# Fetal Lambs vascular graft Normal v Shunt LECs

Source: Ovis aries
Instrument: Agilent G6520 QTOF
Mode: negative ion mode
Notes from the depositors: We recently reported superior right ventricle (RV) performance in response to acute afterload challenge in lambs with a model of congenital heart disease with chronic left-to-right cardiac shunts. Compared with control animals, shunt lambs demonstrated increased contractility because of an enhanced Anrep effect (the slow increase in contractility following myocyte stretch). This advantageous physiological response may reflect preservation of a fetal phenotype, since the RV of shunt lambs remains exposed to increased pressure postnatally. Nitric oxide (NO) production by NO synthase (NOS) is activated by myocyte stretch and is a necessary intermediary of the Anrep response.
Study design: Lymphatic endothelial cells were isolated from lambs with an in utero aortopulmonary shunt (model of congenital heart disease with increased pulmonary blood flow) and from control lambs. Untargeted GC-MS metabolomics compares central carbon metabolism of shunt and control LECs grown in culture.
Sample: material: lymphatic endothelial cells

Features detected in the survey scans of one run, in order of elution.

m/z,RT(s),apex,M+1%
189.004,460,1.0e3,-
187.099,460,9.7e2,-
165.002,461,1.2e3,-
434.886,461,9.5e2,-
160.916,461,8.9e2,-
303.988,461,8.7e2,-
176.987,461,8.5e2,-
277.198,462,1.1e3,-
194.984,462,9.5e2,-
220.926,462,8.7e2,-
241.973,462,8.6e2,-
161.000,462,8.3e2,-
1161.972,462,8.1e2,-
319.230,463,1.2e3,-
209.006,463,9.6e2,-
269.244,463,9.3e2,-
252.905,464,1.1e3,-
444.936,464,9.4e2,-
176.983,464,9.1e2,-
157.086,464,9.0e2,-
130.992,465,1.3e3,-
412.846,465,1.1e3,-
1032.984,465,9.0e2,-
196.876,466,1.2e3,-
295.227,466,1.1e3,-
293.190,466,9.6e2,-
323.004,467,1.2e3,-
482.942,467,1.0e3,-
330.982,467,8.9e2,-
247.058,468,1.5e3,-
445.195,468,1.2e3,-
380.973,468,9.2e2,-
280.234,470,1.5e3,-
438.858,470,1.3e3,-
264.927,471,8.8e2,-
253.028,471,8.3e2,-
264.158,472,1.2e3,-
186.966,473,1.2e3,-
1176.230,473,8.9e2,-
196.881,473,8.1e2,-
436.863,474,1.4e3,-
256.898,474,1.2e3,-
391.284,474,1.0e3,-
249.149,474,8.9e2,-
1036.070,474,8.4e2,-
285.101,475,1.4e3,-
984.997,475,1.2e3,-
156.953,475,1.1e3,-
250.016,475,8.6e2,-
293.188,476,9.8e2,-
486.944,476,9.8e2,-
424.844,477,1.2e3,-
164.998,477,1.1e3,-
396.218,477,9.2e2,-
445.185,477,9.1e2,-
170.833,478,1.0e3,-
241.972,478,1.0e3,-
184.962,479,1.1e3,-
780.029,479,1.1e3,-
434.880,479,8.4e2,-
180.998,480,1.1e3,-
208.009,480,8.8e2,-
544.965,480,8.5e2,-
134.875,481,8.5e2,-
339.203,482,9.8e2,-
134.976,482,8.8e2,-
388.820,484,8.2e2,-
228.161,485,1.6e3,-
295.226,485,9.7e2,-
1176.241,486,8.2e2,44
208.070,487,1.5e3,-
158.919,487,9.8e2,-
134.874,487,9.5e2,-
406.866,487,8.5e2,-
330.981,487,8.1e2,-
882.997,488,1.2e3,-
277.207,488,9.3e2,-
222.027,488,8.6e2,-
285.103,489,1.2e3,-
412.845,490,1.1e3,-
881.023,491,1.3e3,-
984.990,491,9.0e2,-
203.018,492,1.2e3,-
424.836,493,1.2e3,-
241.972,493,9.3e2,-
1008.020,493,9.1e2,-
286.977,493,8.9e2,-
280.236,494,1.5e3,-
176.988,494,8.8e2,-
258.912,494,8.7e2,-
284.268,495,1.5e3,-
424.841,495,1.1e3,-
174.959,495,9.8e2,-
406.861,495,9.0e2,-
269.248,495,8.5e2,-
470.894,495,8.4e2,-
138.941,496,8.2e2,-
486.940,496,8.1e2,-
323.007,497,1.3e3,-
241.216,497,1.2e3,-
